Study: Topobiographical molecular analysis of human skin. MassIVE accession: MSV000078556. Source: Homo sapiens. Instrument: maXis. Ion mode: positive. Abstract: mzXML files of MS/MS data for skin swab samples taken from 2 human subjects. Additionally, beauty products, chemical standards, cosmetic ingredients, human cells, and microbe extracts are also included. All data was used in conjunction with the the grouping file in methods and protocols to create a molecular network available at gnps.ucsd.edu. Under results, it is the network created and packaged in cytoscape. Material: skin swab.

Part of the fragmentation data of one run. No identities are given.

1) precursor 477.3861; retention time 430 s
mz_array = { 102.066, 133.085, 177.111, 329.307, 362.224, 370.733, 371.235, 373.213, 468.845, 469.347, 469.849, 471.324, 471.823, 472.328 };
intensity_array = { 5, 13, 9, 5, 11, 11, 5, 6, 100, 55, 18, 38, 19, 10 };

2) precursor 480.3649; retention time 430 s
mz_array = { 133.086, 221.137, 362.721, 370.737, 373.213, 468.845, 469.346, 469.851, 471.324, 471.825, 472.326, 477.357, 477.862, 478.358 };
intensity_array = { 22, 15, 13, 20, 20, 86, 72, 26, 100, 60, 18, 34, 53, 21 };

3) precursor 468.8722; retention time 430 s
mz_array = { 133.086, 221.138, 227.201, 228.205, 265.164, 285.274, 309.187, 362.223, 370.737, 373.218, 460.332, 460.835, 466.374, 467.285 };
intensity_array = { 23, 26, 100, 28, 28, 18, 20, 39, 32, 22, 21, 41, 55, 23 };

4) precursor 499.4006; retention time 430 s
mz_array = { 177.092, 392.752, 421.200, 440.307, 449.335, 453.297, 490.859, 491.359, 491.862, 493.340, 493.839, 496.348, 496.382, 497.347 };
intensity_array = { 25, 17, 20, 18, 18, 28, 100, 59, 27, 55, 49, 18, 20, 79 };

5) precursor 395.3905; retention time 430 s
mz_array = { 129.067, 131.088, 132.087, 145.105, 147.116, 159.120, 160.118, 175.149, 189.165, 201.166, 255.212, 296.290, 297.261, 319.837 };
intensity_array = { 57, 34, 37, 100, 54, 100, 36, 37, 36, 45, 42, 37, 40, 39 };

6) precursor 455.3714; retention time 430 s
mz_array = { 133.086, 177.114, 210.116, 340.212, 341.214, 349.221, 438.320, 446.831, 447.333, 447.838, 448.337, 449.310, 449.811, 450.308 };
intensity_array = { 13, 9, 6, 7, 7, 7, 10, 100, 38, 17, 7, 47, 24, 9 };

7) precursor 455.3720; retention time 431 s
mz_array = { 133.085, 177.111, 285.279, 340.210, 348.722, 351.199, 438.318, 446.832, 447.333, 447.836, 449.310, 449.811, 450.314 };
intensity_array = { 8, 4, 4, 9, 7, 8, 7, 100, 51, 16, 72, 24, 9 };

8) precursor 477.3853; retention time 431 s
mz_array = { 133.084, 177.109, 265.167, 276.156, 362.227, 362.718, 370.740, 373.209, 457.383, 468.847, 469.350, 469.847, 471.325, 471.826 };
intensity_array = { 9, 10, 15, 15, 9, 11, 10, 15, 8, 100, 38, 15, 28, 11 };

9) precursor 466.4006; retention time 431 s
mz_array = { 117.093, 177.112, 227.201, 228.204, 446.268, 449.346, 450.354 };
intensity_array = { 4, 5, 100, 30, 4, 4, 4 };

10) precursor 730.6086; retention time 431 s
mz_array = { 95.086, 115.111, 173.155, 174.154, 175.132, 177.112, 231.193, 233.168, 320.314, 333.208, 337.097, 347.282, 446.777, 713.552 };
intensity_array = { 37, 35, 100, 34, 32, 26, 30, 27, 26, 28, 29, 30, 27, 63 };

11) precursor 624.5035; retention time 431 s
mz_array = { 107.088, 121.100, 155.092, 175.097, 199.114, 213.184, 281.247, 282.248, 326.137, 413.329, 563.417, 607.441, 608.442, 609.447 };
intensity_array = { 11, 13, 10, 13, 10, 16, 100, 28, 11, 17, 13, 74, 16, 19 };

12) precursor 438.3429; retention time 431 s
mz_array = { 133.085, 177.110, 232.130, 243.148, 254.143, 329.187, 340.211, 340.708, 427.299, 427.801, 428.300, 435.810, 436.310, 436.814 };
intensity_array = { 43, 15, 23, 24, 23, 26, 28, 15, 100, 73, 14, 48, 52, 32 };

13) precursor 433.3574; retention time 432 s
mz_array = { 133.087, 210.114, 277.095, 285.276, 318.195, 326.712, 329.187, 416.312, 424.820, 425.318, 425.824, 426.323, 427.297, 427.800 };
intensity_array = { 14, 11, 9, 14, 16, 22, 24, 11, 97, 81, 23, 11, 100, 46 };

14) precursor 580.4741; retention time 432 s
mz_array = { 91.056, 121.102, 133.085, 143.087, 177.111, 196.141, 222.137, 281.248, 282.252, 413.320, 563.416, 564.419, 565.426, 578.438 };
intensity_array = { 5, 9, 6, 6, 7, 5, 5, 100, 18, 5, 36, 16, 6, 7 };

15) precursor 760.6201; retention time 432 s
mz_array = { 133.086, 177.113, 203.124, 230.149, 265.158, 291.183, 329.303, 427.216, 442.283, 547.327, 663.390, 743.553, 745.556, 758.467 };
intensity_array = { 74, 37, 23, 22, 22, 21, 24, 41, 21, 50, 22, 100, 24, 29 };

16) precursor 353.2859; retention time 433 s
mz_array = { 97.967, 132.100, 132.993, 139.989, 159.013, 196.018, 199.029, 199.151, 217.031, 311.157, 314.286, 329.158, 332.316, 338.367 };
intensity_array = { 67, 67, 77, 77, 67, 77, 90, 70, 67, 67, 100, 70, 87, 70 };

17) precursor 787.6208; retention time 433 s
mz_array = { 133.086, 177.112, 219.119, 221.138, 265.162, 269.247, 281.154, 285.276, 309.193, 310.193, 330.310, 397.247, 479.405, 591.362 };
intensity_array = { 79, 82, 34, 28, 54, 37, 26, 100, 34, 28, 30, 26, 28, 26 };

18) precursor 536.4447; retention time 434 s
mz_array = { 93.067, 99.046, 121.101, 133.085, 170.111, 221.131, 243.224, 281.247, 282.253, 283.259, 347.204, 412.085, 519.392, 520.396 };
intensity_array = { 10, 12, 11, 10, 8, 8, 10, 100, 17, 10, 8, 9, 39, 21 };

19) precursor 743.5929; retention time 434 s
mz_array = { 117.090, 133.086, 177.112, 221.140, 241.252, 265.164, 266.167, 269.250, 285.281, 329.301, 330.308, 547.329, 548.342, 740.452 };
intensity_array = { 34, 70, 100, 39, 27, 43, 24, 53, 81, 96, 24, 47, 32, 24 };

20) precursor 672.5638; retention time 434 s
mz_array = { 86.094, 133.089, 177.117, 199.128, 221.139, 232.133, 266.177, 285.279, 311.295, 459.282, 463.568, 611.475, 655.494, 656.509 };
intensity_array = { 25, 55, 67, 24, 23, 31, 22, 26, 24, 63, 24, 27, 100, 31 };

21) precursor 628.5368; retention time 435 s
mz_array = { 102.068, 133.085, 141.160, 178.114, 221.128, 265.165, 337.104, 415.256, 416.253, 611.471, 612.477, 613.478, 626.455, 626.502 };
intensity_array = { 14, 22, 14, 24, 14, 23, 19, 44, 15, 100, 30, 16, 20, 19 };

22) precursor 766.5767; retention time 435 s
mz_array = { 113.129, 133.085, 139.148, 141.967, 177.114, 282.198, 380.279, 546.407, 592.890, 620.349, 745.574, 762.586, 763.586, 764.592 };
intensity_array = { 19, 22, 23, 19, 21, 23, 22, 24, 26, 20, 20, 100, 29, 34 };

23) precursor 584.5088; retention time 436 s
mz_array = { 88.072, 117.094, 133.085, 171.106, 177.112, 227.212, 312.203, 371.228, 372.223, 497.346, 567.446, 568.450, 569.441, 581.353 };
intensity_array = { 21, 25, 36, 21, 30, 21, 22, 100, 35, 28, 75, 97, 36, 26 };

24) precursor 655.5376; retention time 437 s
mz_array = { 133.085, 177.111, 221.137, 241.254, 265.163, 269.247, 285.277, 304.995, 309.190, 311.301, 329.305, 353.219, 459.284, 460.286 };
intensity_array = { 100, 100, 39, 21, 21, 23, 27, 16, 19, 18, 35, 16, 32, 16 };

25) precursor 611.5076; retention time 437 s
mz_array = { 117.094, 133.086, 177.113, 197.226, 221.136, 265.159, 269.247, 270.252, 283.180, 285.280, 329.305, 415.251, 416.263, 595.437 };
intensity_array = { 16, 32, 39, 13, 17, 13, 100, 24, 15, 32, 22, 20, 17, 32 };

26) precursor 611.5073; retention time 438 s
mz_array = { 133.086, 134.088, 177.111, 221.141, 222.145, 241.250, 265.162, 269.247, 283.177, 283.266, 285.279, 329.302, 415.254, 595.447 };
intensity_array = { 71, 16, 78, 37, 16, 22, 22, 100, 16, 16, 40, 31, 27, 32 };

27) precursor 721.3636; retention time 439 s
mz_array = { 105.033, 111.044, 123.041, 177.091, 178.097, 307.265, 345.968, 365.134, 379.197, 379.253, 412.481, 457.315, 514.030, 719.437 };
intensity_array = { 100, 35, 45, 84, 54, 35, 32, 42, 70, 29, 34, 31, 32, 39 };

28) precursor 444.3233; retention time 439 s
mz_array = { 95.088, 133.081, 151.096, 151.143, 152.103, 246.884, 270.225, 347.315, 348.318, 349.312, 371.234, 424.376, 429.334, 441.226 };
intensity_array = { 6, 5, 23, 6, 8, 5, 5, 100, 14, 5, 5, 5, 6, 6 };

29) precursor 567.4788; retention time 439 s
mz_array = { 117.093, 133.086, 134.090, 177.112, 221.137, 241.253, 265.164, 269.248, 283.176, 283.262, 285.275, 329.307, 371.226, 551.415 };
intensity_array = { 17, 64, 18, 62, 25, 24, 28, 100, 19, 45, 44, 32, 71, 25 };

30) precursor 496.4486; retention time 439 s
mz_array = { 124.077, 133.085, 177.113, 195.122, 283.111, 283.176, 284.178, 329.301, 330.217, 347.338, 435.374, 479.395, 480.395, 481.399 };
intensity_array = { 8, 21, 15, 7, 7, 100, 19, 11, 8, 8, 8, 73, 29, 10 };

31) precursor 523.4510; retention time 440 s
mz_array = { 133.086, 177.112, 195.126, 239.147, 269.248, 270.250, 283.177, 283.258, 327.202, 329.299, 483.193, 485.190, 507.383, 508.394 };
intensity_array = { 46, 24, 10, 15, 100, 26, 15, 10, 52, 15, 13, 12, 37, 16 };

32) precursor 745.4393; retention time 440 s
mz_array = { 174.086, 271.199, 283.131, 291.219, 297.253, 326.212, 363.209, 381.117, 384.194, 385.194, 402.207, 465.402, 484.212, 743.494 };
intensity_array = { 6, 5, 5, 7, 6, 6, 7, 5, 100, 68, 14, 5, 5, 14 };

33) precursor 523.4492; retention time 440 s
mz_array = { 133.085, 177.112, 221.135, 241.251, 269.247, 270.247, 271.248, 283.174, 285.280, 327.199, 328.207, 329.305, 507.391, 521.213 };
intensity_array = { 45, 28, 8, 8, 100, 12, 8, 8, 21, 26, 11, 8, 18, 10 };

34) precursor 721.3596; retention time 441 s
mz_array = { 105.034, 109.103, 146.025, 146.092, 163.029, 177.091, 227.202, 234.148, 254.146, 307.267, 365.133, 545.329, 599.281, 719.462 };
intensity_array = { 100, 27, 27, 27, 28, 55, 38, 35, 28, 48, 33, 32, 38, 51 };

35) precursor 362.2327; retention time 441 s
mz_array = { 105.033, 106.037, 151.096, 163.075, 176.060, 203.076, 232.075, 243.094, 250.087, 251.081, 251.239, 266.252, 317.201, 347.313 };
intensity_array = { 46, 21, 11, 100, 11, 11, 44, 12, 61, 19, 10, 10, 10, 11 };

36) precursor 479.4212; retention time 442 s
mz_array = { 133.086, 134.090, 177.113, 195.121, 221.134, 269.246, 270.251, 283.174, 283.266, 284.178, 285.280, 391.340, 435.369, 463.366 };
intensity_array = { 100, 15, 79, 18, 15, 60, 12, 52, 12, 18, 12, 12, 17, 21 };

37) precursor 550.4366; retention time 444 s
mz_array = { 133.085, 135.044, 145.123, 333.191, 437.280, 510.332, 519.907, 541.893, 542.395, 542.825, 542.898, 543.418, 544.366, 547.843 };
intensity_array = { 44, 22, 22, 28, 28, 22, 27, 100, 62, 22, 44, 22, 47, 22 };

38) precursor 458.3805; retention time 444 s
mz_array = { 171.129, 182.998, 226.110, 283.264, 311.257, 411.230, 438.353 };
intensity_array = { 51, 37, 37, 100, 41, 45, 82 };

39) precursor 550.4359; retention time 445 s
mz_array = { 102.066, 117.088, 119.086, 133.086, 333.194, 390.084, 437.277, 509.247, 531.273, 541.894, 542.394, 542.893, 544.369, 544.879 };
intensity_array = { 21, 21, 40, 32, 22, 23, 23, 24, 23, 100, 56, 29, 27, 29 };

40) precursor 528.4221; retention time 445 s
mz_array = { 102.067, 133.085, 177.105, 227.202, 397.209, 414.767, 417.242, 447.256, 519.877, 520.384, 522.356, 522.856, 523.367, 525.832 };
intensity_array = { 24, 21, 17, 13, 14, 14, 17, 14, 100, 33, 40, 42, 12, 13 };

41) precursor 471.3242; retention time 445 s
mz_array = { 133.083, 173.082, 177.111, 195.124, 196.121, 197.130, 265.182, 285.277, 301.213, 391.180, 391.341, 392.346, 427.198, 457.359 };
intensity_array = { 13, 8, 14, 29, 8, 8, 12, 12, 9, 15, 100, 24, 11, 8 };

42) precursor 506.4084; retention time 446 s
mz_array = { 124.080, 133.085, 177.113, 265.164, 392.746, 497.867, 498.366, 498.867, 500.344, 500.845, 501.349, 503.324, 503.821, 504.322 };
intensity_array = { 16, 27, 46, 15, 27, 100, 73, 24, 31, 44, 17, 18, 13, 15 };

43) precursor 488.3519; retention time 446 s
mz_array = { 111.118, 133.084, 147.098, 221.142, 254.140, 276.156, 283.262, 346.231, 373.212, 391.343, 392.349, 393.344, 408.362, 486.266 };
intensity_array = { 9, 24, 9, 15, 17, 17, 12, 9, 11, 100, 42, 10, 10, 10 };

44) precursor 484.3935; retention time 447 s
mz_array = { 133.087, 221.135, 230.149, 289.161, 299.297, 370.738, 371.238, 475.851, 476.353, 476.859, 478.331, 478.832, 482.278, 482.406 };
intensity_array = { 12, 8, 8, 8, 21, 24, 12, 100, 49, 8, 29, 33, 11, 12 };

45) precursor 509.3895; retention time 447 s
mz_array = { 133.085, 299.294, 332.810, 335.269, 395.223, 497.868, 498.365, 498.874, 499.373, 500.342, 500.844, 506.381, 506.880, 507.385 };
intensity_array = { 46, 18, 17, 15, 21, 62, 57, 20, 28, 84, 42, 67, 100, 34 };

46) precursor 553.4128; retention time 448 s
mz_array = { 121.103, 133.086, 146.097, 243.149, 309.280, 310.282, 420.221, 509.399, 544.869, 545.364, 545.866, 547.347, 550.628, 550.865 };
intensity_array = { 8, 11, 8, 8, 100, 21, 8, 8, 58, 37, 12, 12, 11, 9 };

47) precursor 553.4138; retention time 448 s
mz_array = { 247.241, 266.252, 296.260, 309.279, 310.282, 375.198, 544.867, 545.370, 545.870, 547.350, 547.842, 548.355, 548.714, 551.429 };
intensity_array = { 19, 18, 25, 100, 37, 19, 75, 29, 32, 35, 37, 28, 29, 18 };

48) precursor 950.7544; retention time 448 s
mz_array = { 183.105, 207.010, 229.091, 331.211, 371.184, 381.190, 397.249, 442.224, 484.671, 510.228, 521.235, 563.387, 674.387, 933.670 };
intensity_array = { 84, 68, 81, 61, 74, 77, 64, 68, 90, 84, 64, 71, 71, 100 };

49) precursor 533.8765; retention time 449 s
mz_array = { 133.086, 155.069, 309.279, 310.281, 452.397, 453.395, 457.351, 522.857, 523.358, 525.334, 525.838, 531.372, 531.871, 532.367 };
intensity_array = { 17, 17, 100, 17, 30, 15, 34, 34, 36, 43, 26, 43, 51, 19 };

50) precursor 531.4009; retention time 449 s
mz_array = { 133.083, 141.112, 309.278, 310.279, 435.368, 436.374, 452.397, 453.398, 522.857, 523.359, 523.863, 525.328, 525.829, 528.362 };
intensity_array = { 11, 14, 100, 19, 9, 20, 40, 12, 42, 23, 16, 15, 10, 9 };

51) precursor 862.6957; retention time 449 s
mz_array = { 101.094, 122.064, 133.086, 177.106, 303.378, 343.318, 357.703, 559.279, 645.703, 711.415, 722.082, 827.785, 845.620, 846.621 };
intensity_array = { 43, 39, 77, 54, 75, 45, 41, 46, 50, 41, 41, 50, 100, 52 };

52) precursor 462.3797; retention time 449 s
mz_array = { 177.114, 221.135, 232.126, 340.206, 348.720, 349.225, 351.198, 445.322, 445.822, 453.840, 454.340, 454.843, 456.318, 456.818 };
intensity_array = { 20, 10, 9, 17, 21, 9, 21, 11, 8, 100, 51, 18, 57, 28 };

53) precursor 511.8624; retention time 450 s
mz_array = { 111.045, 239.142, 309.279, 310.280, 311.281, 435.368, 436.367, 485.806, 500.839, 501.838, 503.316, 503.824, 509.355, 509.856 };
intensity_array = { 16, 12, 100, 49, 12, 63, 16, 10, 20, 10, 48, 28, 34, 19 };

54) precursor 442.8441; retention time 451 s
mz_array = { 133.088, 177.112, 318.194, 318.695, 329.187, 329.688, 423.316, 431.828, 432.328, 432.826, 434.305, 434.805, 435.310, 441.333 };
intensity_array = { 23, 14, 20, 18, 27, 14, 16, 35, 29, 25, 100, 75, 15, 18 };

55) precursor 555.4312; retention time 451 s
mz_array = { 133.088, 177.111, 231.215, 309.279, 310.286, 311.286, 357.967, 473.318, 537.411, 546.893, 547.386, 548.346, 549.364, 553.276 };
intensity_array = { 19, 19, 18, 100, 53, 34, 19, 34, 27, 18, 36, 27, 25, 50 };

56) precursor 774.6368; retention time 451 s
mz_array = { 117.091, 177.114, 221.150, 232.132, 283.178, 309.182, 325.185, 386.246, 399.279, 528.217, 547.330, 548.327, 733.533, 757.569 };
intensity_array = { 42, 82, 54, 44, 44, 44, 46, 48, 46, 44, 82, 80, 46, 100 };

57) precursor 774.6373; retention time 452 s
mz_array = { 133.085, 141.113, 177.113, 221.136, 243.146, 267.177, 371.246, 534.312, 547.330, 654.397, 725.013, 757.562, 771.468, 772.462 };
intensity_array = { 34, 100, 19, 19, 21, 19, 20, 18, 26, 20, 20, 58, 25, 18 };

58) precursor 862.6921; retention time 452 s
mz_array = { 131.072, 161.126, 221.048, 221.136, 230.143, 265.166, 309.277, 364.208, 494.017, 676.253, 700.255, 845.627, 855.057, 861.085 };
intensity_array = { 36, 41, 43, 59, 38, 41, 55, 38, 41, 39, 39, 100, 41, 38 };

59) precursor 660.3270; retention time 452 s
mz_array = { 105.078, 117.090, 210.116, 221.143, 309.172, 321.742, 337.019, 378.297, 472.385, 520.968, 639.312, 640.315, 641.323, 658.467 };
intensity_array = { 24, 24, 50, 24, 28, 24, 40, 27, 26, 25, 40, 100, 46, 33 };

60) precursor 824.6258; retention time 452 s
mz_array = { 309.281, 331.200, 337.050, 365.141, 376.200, 503.314, 524.027, 659.290, 660.296, 782.233, 807.555, 820.619, 821.630, 822.631 };
intensity_array = { 68, 32, 34, 32, 32, 37, 37, 68, 52, 39, 42, 100, 72, 56 };

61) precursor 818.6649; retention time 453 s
mz_array = { 117.092, 133.086, 221.140, 232.184, 283.174, 299.292, 344.324, 353.213, 441.276, 637.305, 659.292, 758.567, 801.595, 802.615 };
intensity_array = { 37, 51, 33, 19, 25, 26, 19, 33, 19, 20, 24, 19, 100, 37 };

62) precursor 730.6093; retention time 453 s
mz_array = { 133.087, 156.822, 211.242, 220.126, 231.161, 238.171, 337.107, 401.224, 414.753, 425.971, 635.464, 674.274, 713.538, 725.008 };
intensity_array = { 41, 27, 31, 28, 29, 27, 37, 40, 33, 28, 51, 30, 100, 45 };

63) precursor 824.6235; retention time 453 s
mz_array = { 101.062, 125.098, 309.278, 310.282, 382.010, 714.112, 722.985, 739.214, 746.291, 807.546, 808.538, 820.611, 821.619, 821.864 };
intensity_array = { 10, 11, 100, 34, 10, 10, 10, 10, 10, 34, 17, 18, 13, 12 };

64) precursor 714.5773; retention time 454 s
mz_array = { 133.086, 177.112, 255.263, 283.263, 284.266, 299.290, 309.191, 503.318, 697.509, 698.512, 702.988, 711.500, 711.996, 713.021 };
intensity_array = { 10, 12, 6, 100, 26, 7, 6, 7, 24, 19, 5, 8, 7, 6 };

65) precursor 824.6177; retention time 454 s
mz_array = { 133.083, 135.083, 155.070, 163.151, 283.171, 309.277, 310.283, 371.230, 421.240, 481.359, 807.544, 808.547, 809.564, 820.485 };
intensity_array = { 8, 8, 10, 8, 8, 100, 15, 8, 8, 10, 34, 8, 10, 8 };

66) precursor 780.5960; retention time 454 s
mz_array = { 102.066, 137.133, 223.125, 231.142, 309.280, 310.281, 384.224, 528.894, 565.059, 717.175, 763.523, 764.523, 776.599, 777.607 };
intensity_array = { 34, 28, 28, 27, 100, 68, 28, 30, 33, 28, 40, 32, 38, 29 };

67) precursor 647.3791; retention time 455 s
mz_array = { 122.086, 142.939, 193.112, 239.088, 283.110, 337.108, 412.493, 416.267, 421.297, 527.393, 529.404, 543.385, 570.488, 644.524 };
intensity_array = { 36, 97, 38, 85, 67, 70, 43, 43, 42, 100, 45, 52, 41, 55 };

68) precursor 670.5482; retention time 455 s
mz_array = { 133.085, 177.113, 221.139, 283.263, 284.266, 589.430, 590.429, 653.485, 654.483, 655.498 };
intensity_array = { 10, 9, 5, 100, 15, 8, 6, 27, 14, 4 };

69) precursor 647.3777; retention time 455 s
mz_array = { 107.012, 142.941, 239.086, 265.103, 283.265, 313.085, 313.244, 337.098, 523.366, 527.393, 528.419, 543.381, 568.474, 643.502 };
intensity_array = { 39, 34, 36, 43, 33, 32, 32, 32, 38, 100, 38, 37, 34, 42 };

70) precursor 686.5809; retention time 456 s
mz_array = { 117.090, 133.087, 177.114, 221.138, 265.163, 299.297, 343.317, 353.216, 459.283, 589.428, 669.513, 670.518, 671.526, 680.990 };
intensity_array = { 13, 20, 22, 15, 16, 12, 7, 7, 13, 21, 100, 39, 11, 7 };

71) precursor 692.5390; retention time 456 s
mz_array = { 133.083, 142.940, 239.088, 240.155, 283.111, 309.279, 527.402, 571.413, 572.430, 681.482, 688.553, 689.548, 689.986, 690.558 };
intensity_array = { 30, 24, 17, 23, 19, 21, 25, 100, 39, 26, 21, 26, 23, 23 };

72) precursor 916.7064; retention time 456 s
mz_array = { 185.952, 229.919, 236.957, 247.930, 309.280, 310.285, 321.933, 338.941, 431.960, 565.965, 675.978, 677.976, 770.000, 789.996 };
intensity_array = { 17, 25, 23, 20, 100, 68, 18, 17, 20, 37, 30, 30, 18, 34 };

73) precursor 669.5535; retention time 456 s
mz_array = { 133.087, 177.110, 221.139, 283.266, 366.709, 546.400, 547.332, 589.435, 590.436, 653.488, 658.963, 659.467, 667.476, 667.974 };
intensity_array = { 13, 12, 16, 18, 11, 11, 14, 100, 42, 15, 13, 13, 24, 33 };

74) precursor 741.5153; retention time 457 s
mz_array = { 125.092, 133.087, 190.123, 191.125, 249.141, 251.040, 256.978, 334.949, 347.119, 380.900, 393.244, 470.853, 619.132, 738.406 };
intensity_array = { 58, 68, 71, 66, 71, 100, 66, 66, 71, 61, 61, 61, 63, 61 };

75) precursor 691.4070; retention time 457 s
mz_array = { 142.936, 226.149, 265.101, 283.117, 309.281, 321.280, 571.418, 572.420, 588.427, 611.406, 675.461, 687.542, 688.542, 689.547 };
intensity_array = { 13, 12, 14, 14, 33, 12, 100, 40, 12, 13, 15, 21, 45, 15 };

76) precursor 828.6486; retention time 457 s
mz_array = { 109.100, 115.072, 135.119, 173.149, 206.198, 231.195, 309.279, 310.280, 321.280, 400.492, 469.008, 691.368, 811.588, 812.583 };
intensity_array = { 10, 9, 7, 6, 5, 7, 100, 32, 10, 6, 5, 9, 19, 19 };

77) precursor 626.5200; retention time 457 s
mz_array = { 133.086, 177.113, 265.165, 283.262, 284.264, 299.292, 300.295, 343.310, 415.259, 416.257, 545.403, 546.405, 609.461, 610.461 };
intensity_array = { 19, 15, 15, 100, 18, 14, 14, 12, 15, 10, 41, 15, 45, 16 };

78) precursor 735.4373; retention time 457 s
mz_array = { 195.145, 221.131, 257.163, 285.128, 302.849, 309.128, 309.278, 571.417, 615.444, 616.443, 617.447, 633.451, 634.456, 635.455 };
intensity_array = { 15, 17, 16, 22, 17, 24, 39, 26, 100, 69, 28, 26, 33, 18 };

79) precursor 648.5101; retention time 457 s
mz_array = { 133.085, 177.112, 221.137, 337.101, 366.777, 527.390, 528.393, 567.450, 636.953, 637.451, 639.426, 645.429, 645.471, 645.967 };
intensity_array = { 36, 38, 44, 100, 29, 58, 37, 32, 38, 32, 30, 30, 37, 51 };

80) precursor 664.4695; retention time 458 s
mz_array = { 200.142, 221.139, 302.199, 362.737, 369.264, 567.445, 568.460, 569.460, 584.470, 585.477, 586.469, 589.424, 661.478, 662.481 };
intensity_array = { 9, 8, 10, 10, 8, 28, 13, 10, 100, 49, 17, 42, 12, 11 };

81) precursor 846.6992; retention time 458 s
mz_array = { 115.112, 117.091, 150.099, 173.153, 199.167, 231.196, 232.197, 270.826, 337.120, 347.276, 692.367, 808.003, 829.635, 844.609 };
intensity_array = { 30, 52, 34, 82, 35, 100, 30, 29, 32, 40, 32, 43, 53, 51 };

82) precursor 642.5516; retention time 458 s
mz_array = { 116.089, 133.086, 177.112, 212.246, 221.137, 265.166, 299.295, 309.187, 353.218, 415.253, 581.457, 625.488, 626.494, 627.484 };
intensity_array = { 10, 30, 21, 14, 16, 16, 25, 15, 10, 21, 29, 100, 70, 11 };

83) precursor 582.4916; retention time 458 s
mz_array = { 131.069, 133.086, 149.092, 177.114, 221.138, 283.263, 284.266, 327.149, 371.222, 565.431, 566.437, 567.441, 568.448, 573.141 };
intensity_array = { 5, 12, 5, 8, 8, 100, 30, 5, 9, 31, 12, 7, 6, 5 };

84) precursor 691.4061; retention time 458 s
mz_array = { 146.099, 239.085, 283.114, 309.126, 327.136, 571.417, 572.416, 573.417, 587.409, 589.421, 590.438, 591.438, 612.488, 688.546 };
intensity_array = { 10, 12, 12, 12, 11, 100, 28, 16, 14, 10, 17, 18, 16, 11 };

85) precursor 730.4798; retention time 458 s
mz_array = { 615.442, 629.500, 633.455, 634.459, 635.464, 649.425 };
intensity_array = { 12, 4, 100, 30, 10, 4 };

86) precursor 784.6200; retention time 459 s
mz_array = { 95.082, 131.067, 309.278, 310.280, 353.299, 441.360, 661.480, 767.551, 768.551, 769.558, 780.424, 781.417 };
intensity_array = { 6, 4, 100, 34, 6, 6, 4, 21, 6, 5, 9, 5 };

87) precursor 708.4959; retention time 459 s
mz_array = { 124.082, 221.143, 285.277, 365.138, 411.263, 611.475, 612.493, 628.499, 629.502, 630.503, 633.452, 634.391, 705.332, 706.333 };
intensity_array = { 8, 12, 10, 19, 9, 25, 21, 100, 65, 23, 14, 9, 10, 10 };

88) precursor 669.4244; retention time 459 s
mz_array = { 145.120, 199.128, 207.127, 213.130, 250.093, 305.150, 315.206, 481.420, 586.468, 589.425, 590.434, 591.431, 596.424, 617.371 };
intensity_array = { 8, 8, 7, 7, 8, 9, 8, 7, 8, 100, 35, 12, 7, 8 };

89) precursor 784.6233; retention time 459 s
mz_array = { 135.119, 177.112, 309.279, 310.283, 353.311, 767.553, 768.558, 781.418, 782.432 };
intensity_array = { 4, 5, 100, 22, 5, 26, 10, 6, 4 };

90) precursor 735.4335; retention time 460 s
mz_array = { 115.074, 119.092, 221.138, 235.177, 309.276, 360.167, 399.764, 435.296, 615.443, 616.452, 633.449, 634.460, 635.458, 723.536 };
intensity_array = { 19, 16, 16, 18, 100, 16, 17, 16, 100, 38, 22, 32, 36, 32 };

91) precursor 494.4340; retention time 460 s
mz_array = { 95.087, 111.118, 239.149, 283.179, 283.264, 284.267, 477.380 };
intensity_array = { 4, 4, 7, 8, 100, 22, 12 };
